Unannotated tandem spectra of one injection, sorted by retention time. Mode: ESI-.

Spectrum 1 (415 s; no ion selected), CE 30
78.96 542
96.97 236
134.04 147
150.98 59
211.00 48
346.05 999
347.06 152
693.13 147
694.12 36
731.08 65

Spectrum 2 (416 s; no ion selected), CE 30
78.96 482
96.97 230
134.05 115
150.98 47
211.00 60
346.05 999
347.06 159
693.12 175
694.12 42
731.07 75

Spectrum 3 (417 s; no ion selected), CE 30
78.96 440
96.97 225
134.04 121
150.98 46
211.00 36
346.05 999
347.06 125
693.12 164
694.12 52
731.08 62

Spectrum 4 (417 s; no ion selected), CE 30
78.96 502
96.97 230
134.05 115
150.98 49
211.00 58
346.05 999
347.06 128
693.11 140
694.12 29
731.07 53

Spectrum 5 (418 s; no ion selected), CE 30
78.96 559
96.97 252
134.04 127
150.98 51
211.00 67
346.06 999
347.06 122
348.06 34
693.12 101
731.08 70

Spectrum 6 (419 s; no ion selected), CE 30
78.96 561
96.97 251
134.05 160
138.98 41
150.98 43
211.00 61
346.05 999
347.06 157
693.12 41
731.07 51

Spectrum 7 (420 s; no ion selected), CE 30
59.01 60
78.96 620
96.97 245
134.05 162
150.98 60
211.00 84
346.05 999
347.06 132
368.05 36
731.05 39

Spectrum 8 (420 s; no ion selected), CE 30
59.02 94
78.96 633
96.97 353
100.93 52
134.04 155
211.00 127
346.05 999
347.06 165
368.03 52
731.08 42

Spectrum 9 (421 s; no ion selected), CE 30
59.02 243
78.96 626
92.93 54
96.97 473
100.94 101
134.05 162
211.00 85
217.01 77
346.06 999
347.05 101

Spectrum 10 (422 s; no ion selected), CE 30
59.01 347
78.96 821
96.97 467
100.93 260
108.90 117
134.05 143
141.01 110
211.00 130
346.05 999
347.05 138

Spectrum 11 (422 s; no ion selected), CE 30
59.01 446
70.03 200
78.96 559
96.97 259
99.93 171
114.02 189
134.05 189
141.01 154
346.05 999
347.06 154

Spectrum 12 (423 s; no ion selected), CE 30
59.02 588
78.96 999
92.93 235
96.97 470
100.93 264
102.95 176
134.05 323
141.02 294
346.06 946
347.05 323

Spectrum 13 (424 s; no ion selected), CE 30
59.02 637
78.96 885
92.93 171
96.97 285
134.04 171
134.90 198
141.01 257
156.98 197
217.01 359
346.05 999

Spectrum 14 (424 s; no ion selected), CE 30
59.02 999
78.96 678
92.93 428
96.97 285
100.93 714
108.90 392
116.94 321
134.05 294
217.01 321
346.06 500

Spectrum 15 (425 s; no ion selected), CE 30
59.02 999
78.96 814
92.92 333
96.97 570
100.94 259
108.91 296
116.93 215
141.02 222
156.99 259
346.05 811

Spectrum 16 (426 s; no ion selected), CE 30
59.01 999
70.03 304
92.93 565
94.93 383
96.97 348
100.93 557
110.90 434
116.93 341
141.02 304
346.05 825

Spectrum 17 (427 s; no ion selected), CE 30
59.02 999
78.96 599
96.97 480
100.94 403
116.93 440
141.02 480
156.99 519
162.84 360
217.01 400
346.06 799

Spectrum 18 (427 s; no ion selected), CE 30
59.02 568
88.04 999
94.93 234
96.97 297
100.93 334
114.02 435
141.01 267
162.84 217
217.00 434
346.06 368

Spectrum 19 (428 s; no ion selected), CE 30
59.02 432
71.01 140
78.96 315
88.04 999
92.93 165
108.90 158
114.02 228
141.01 225
174.04 245
346.05 165

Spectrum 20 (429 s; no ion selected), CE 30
59.02 267
78.96 114
88.04 999
100.93 124
114.02 105
130.05 95
174.04 273
196.02 105
212.00 114
346.05 152

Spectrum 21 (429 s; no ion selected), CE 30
59.01 225
78.96 114
88.04 999
100.93 98
114.02 203
115.00 195
130.05 165
174.04 369
212.00 162
346.06 130

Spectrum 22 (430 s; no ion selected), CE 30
59.02 252
71.02 95
78.96 69
88.04 999
114.02 176
115.00 168
130.05 102
174.04 426
196.02 122
212.00 99

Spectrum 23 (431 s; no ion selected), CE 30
59.02 257
71.01 92
88.04 999
89.04 78
114.02 193
130.05 100
174.04 276
196.02 126
212.00 176
346.05 92

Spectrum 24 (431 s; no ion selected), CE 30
59.01 273
71.01 122
88.04 999
100.93 134
114.02 113
156.99 122
174.04 401
196.02 109
211.99 158
346.05 134

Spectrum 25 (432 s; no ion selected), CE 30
59.01 373
71.01 136
88.04 999
100.93 95
108.90 136
114.02 150
130.05 122
174.04 299
196.03 122
211.99 190

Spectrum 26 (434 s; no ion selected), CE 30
59.02 354
88.04 999
99.93 191
100.93 361
115.00 149
116.93 149
132.95 170
141.02 218
174.04 170
217.00 170

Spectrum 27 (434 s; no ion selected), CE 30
59.02 884
70.03 269
88.04 999
94.92 269
100.93 423
108.90 307
114.02 269
116.93 366
141.02 426
160.83 346

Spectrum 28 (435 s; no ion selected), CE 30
59.01 999
88.04 409
92.93 318
100.94 681
108.91 300
115.00 272
116.93 272
127.00 363
156.98 409
162.84 409

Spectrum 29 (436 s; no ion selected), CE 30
59.02 999
88.04 322
92.93 258
100.93 290
102.95 226
108.90 354
116.92 210
130.94 193
160.84 243
162.84 451

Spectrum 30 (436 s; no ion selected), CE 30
59.01 999
70.03 333
100.93 444
108.91 500
110.90 444
116.93 555
127.00 389
141.02 833
156.99 477
160.84 389

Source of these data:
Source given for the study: Drosophila melanogaster
MS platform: Waters Xevo QTofMS
This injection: age: 7 days; straine: w1118; genotype: wild-type
Title: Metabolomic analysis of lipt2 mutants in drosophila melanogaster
